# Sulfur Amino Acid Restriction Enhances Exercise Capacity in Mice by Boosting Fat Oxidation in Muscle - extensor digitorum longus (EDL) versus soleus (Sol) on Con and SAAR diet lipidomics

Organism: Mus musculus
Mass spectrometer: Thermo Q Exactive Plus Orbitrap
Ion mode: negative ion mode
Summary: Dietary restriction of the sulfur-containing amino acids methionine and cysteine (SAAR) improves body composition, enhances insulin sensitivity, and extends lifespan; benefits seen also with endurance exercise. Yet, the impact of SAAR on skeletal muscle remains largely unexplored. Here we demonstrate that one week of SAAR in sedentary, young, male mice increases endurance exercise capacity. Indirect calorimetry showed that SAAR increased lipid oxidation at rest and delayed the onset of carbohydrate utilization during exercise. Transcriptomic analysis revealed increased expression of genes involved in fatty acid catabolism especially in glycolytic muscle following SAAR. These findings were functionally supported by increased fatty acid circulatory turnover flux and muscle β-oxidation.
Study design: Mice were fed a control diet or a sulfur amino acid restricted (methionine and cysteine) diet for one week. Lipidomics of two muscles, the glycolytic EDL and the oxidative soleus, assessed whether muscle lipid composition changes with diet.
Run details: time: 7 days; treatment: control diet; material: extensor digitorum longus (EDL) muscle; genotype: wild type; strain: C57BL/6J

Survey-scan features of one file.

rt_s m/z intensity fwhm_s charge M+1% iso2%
852 621.582 1.1e6 12 1 45 -
855 788.524 1.5e8 11 1 50 14
855 760.629 1.2e7 101 - - -
855 870.526 1.4e6 10 1 50 16
857 848.581 1.8e7 10 1 54 -
857 740.524 7.6e6 14 1 44 12
857 878.591 6.2e6 10 1 56 17
857 830.591 2.2e6 14 1 47 15
858 339.327 1.9e7 8 1 24 3
858 765.527 1.5e7 11 1 25 5
858 854.592 1.9e6 11 1 49 17
858 672.498 1.0e6 12 1 46 10
859 824.580 2.2e6 11 1 49 -
859 800.582 1.4e6 10 1 55 -
861 838.539 2.0e7 10 1 54 16
862 591.572 2.9e6 11 1 43 9
863 818.592 1.9e8 12 1 49 14
863 772.529 1.8e6 8 1 49 -
863 804.578 1.3e6 12 1 58 -
865 817.855 1.0e6 12 - - -
866 900.594 2.5e6 12 1 57 16
866 794.547 2.2e6 11 1 47 32
866 744.555 1.5e6 11 1 49 -
866 690.509 1.1e6 8 1 39 -
868 517.426 1.4e7 7 1 37 7
868 423.421 2.3e6 15 1 32 6
869 776.523 1.1e7 11 1 50 14
869 814.539 2.7e6 12 1 59 12
870 850.593 3.3e6 24 1 58 -
872 803.629 1.5e6 11 1 51 14
873 746.513 3.2e8 10 1 47 -
873 312.291 3.6e6 11 1 20 -
873 325.184 3.3e6 10 1 21 7
873 339.200 2.3e6 10 1 25 6
873 752.524 1.0e6 10 1 60 -
875 718.315 1.7e8 11 1 32 6
875 694.271 1.9e7 8 1 29 31
875 762.599 1.4e7 12 1 49 13
875 698.514 7.0e6 8 1 42 11
875 421.226 4.0e6 11 1 24 5
875 311.169 3.5e6 10 1 20 7
875 828.515 3.3e6 11 1 49 -
875 742.633 3.3e6 12 - - -
875 721.289 3.1e6 8 1 27 -
875 265.148 2.0e6 8 1 11 -
875 297.153 1.9e6 10 1 18 7
875 726.638 1.2e6 14 - - -
875 864.554 1.1e6 7 1 57 -
875 577.448 1.0e6 11 1 36 5
876 722.513 2.1e7 8 1 43 -
876 715.612 2.6e6 44 1 43 -
877 716.524 1.1e7 10 1 47 12
877 599.501 1.1e6 8 1 40 8
877 806.593 1.0e6 19 1 45 -
879 572.481 1.4e6 10 1 35 23
879 868.563 1.3e6 6 1 61 41
880 892.607 1.1e8 12 1 56 18
880 596.526 5.7e6 11 1 41 10
880 974.609 1.7e6 14 1 67 19
880 776.580 1.7e6 12 1 52 -
881 772.529 6.5e7 11 1 50 14
881 814.333 1.8e6 29 1 39 -
883 844.608 4.4e7 17 1 51 15
886 748.529 4.4e7 10 1 47 13
886 868.607 4.0e7 11 1 54 16
886 724.529 6.4e6 10 1 46 11
888 353.342 3.8e6 10 1 24 -
888 832.607 3.2e6 8 1 53 16
888 761.533 1.8e6 21 1 23 -
890 840.553 1.4e6 10 1 54 13
891 724.666 1.5e6 49 - - -
891 802.595 1.2e6 8 1 47 -
894 622.542 1.9e7 12 1 41 9
894 598.497 2.8e6 11 1 42 29
895 790.539 4.2e8 12 1 50 14
895 625.516 6.0e6 10 1 40 10
895 791.253 2.4e6 10 - - -
895 562.521 1.7e6 12 1 40 9
895 853.534 1.4e6 14 1 50 17
895 789.806 1.2e6 11 - - -
897 637.360 7.3e6 10 1 52 22
897 760.530 4.0e6 21 - - -
897 789.844 1.9e6 15 1 49 -
897 792.265 1.0e6 11 1 31 -
898 742.540 1.7e7 12 1 47 12
899 766.540 4.6e7 12 1 49 13
901 817.642 1.8e6 14 1 52 -
901 741.664 1.0e6 46 - - -
902 739.658 7.4e6 49 - - -
902 816.554 5.4e6 11 1 49 14
902 872.542 2.9e6 21 1 53 -
902 642.568 2.3e6 8 1 40 9
902 710.315 1.3e6 10 1 33 -
902 543.441 1.1e6 10 1 40 -
902 806.591 1.1e6 10 1 41 29
902 645.542 1.0e6 8 1 40 -
904 595.542 1.7e7 11 1 39 9
904 870.623 5.6e6 11 1 59 18
904 598.517 2.4e6 11 1 37 9
904 783.559 1.2e6 10 1 66 23
